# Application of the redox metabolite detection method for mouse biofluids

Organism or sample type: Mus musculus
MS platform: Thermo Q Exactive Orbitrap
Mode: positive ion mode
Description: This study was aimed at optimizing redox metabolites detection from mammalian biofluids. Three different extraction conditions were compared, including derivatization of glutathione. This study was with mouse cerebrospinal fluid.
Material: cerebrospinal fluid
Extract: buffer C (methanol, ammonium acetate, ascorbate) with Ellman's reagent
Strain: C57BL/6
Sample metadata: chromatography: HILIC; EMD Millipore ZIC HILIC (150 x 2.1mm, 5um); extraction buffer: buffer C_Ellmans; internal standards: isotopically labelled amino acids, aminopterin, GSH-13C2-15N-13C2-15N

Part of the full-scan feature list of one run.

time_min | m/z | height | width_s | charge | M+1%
7.34 | 129.066 | 3.7e4 | 18 | - | -
7.34 | 455.178 | 3.7e4 | 10 | - | -
7.34 | 449.349 | 3.7e4 | 12 | - | -
7.34 | 252.159 | 3.3e4 | 192 | - | -
7.34 | 417.238 | 2.8e4 | 24 | - | -
7.34 | 322.258 | 2.7e4 | 48 | - | -
7.34 | 203.143 | 2.6e4 | 36 | - | -
7.34 | 439.381 | 2.5e4 | 25 | - | -
7.34 | 166.086 | 2.5e4 | 13 | - | -
7.34 | 354.123 | 2.4e4 | 12 | - | -
7.34 | 262.143 | 2.4e4 | 19 | - | -
7.34 | 118.065 | 2.4e4 | 22 | - | -
7.34 | 127.050 | 2.2e4 | 15 | - | -
7.34 | 445.119 | 2.2e4 | 12 | - | -
7.34 | 549.412 | 2.1e4 | 12 | - | -
7.36 | 476.394 | 1.1e5 | 195 | - | -
7.36 | 422.195 | 7.6e4 | 16 | - | -
7.36 | 145.170 | 7.3e4 | 82 | - | -
7.36 | 415.211 | 7.0e4 | 93 | - | -
7.36 | 580.322 | 5.6e4 | 82 | - | -
7.36 | 327.077 | 5.5e4 | 139 | - | -
7.36 | 488.300 | 5.3e4 | 36 | - | -
7.36 | 187.071 | 4.1e4 | 16 | - | -
7.36 | 354.284 | 3.9e4 | 100 | - | -
7.36 | 346.310 | 3.5e4 | 16 | - | -
7.36 | 425.287 | 3.4e4 | 18 | - | -
7.36 | 489.360 | 3.3e4 | 100 | - | -
7.36 | 277.179 | 2.8e4 | 70 | - | -
7.36 | 334.337 | 2.8e4 | 27 | - | -
7.36 | 185.117 | 2.5e4 | 16 | - | -
7.36 | 483.408 | 2.4e4 | 13 | - | -
7.36 | 140.107 | 2.2e4 | 21 | - | -
7.39 | 150.998 | 7.3e4 | 18 | - | -
7.39 | 520.436 | 4.3e4 | 81 | - | -
7.39 | 360.977 | 4.0e4 | 27 | - | -
7.39 | 404.235 | 3.6e4 | 105 | - | -
7.39 | 305.303 | 3.1e4 | 30 | - | -
7.39 | 448.349 | 3.1e4 | 47 | - | -
7.39 | 527.434 | 3.0e4 | 37 | - | -
7.39 | 238.180 | 2.7e4 | 96 | - | -
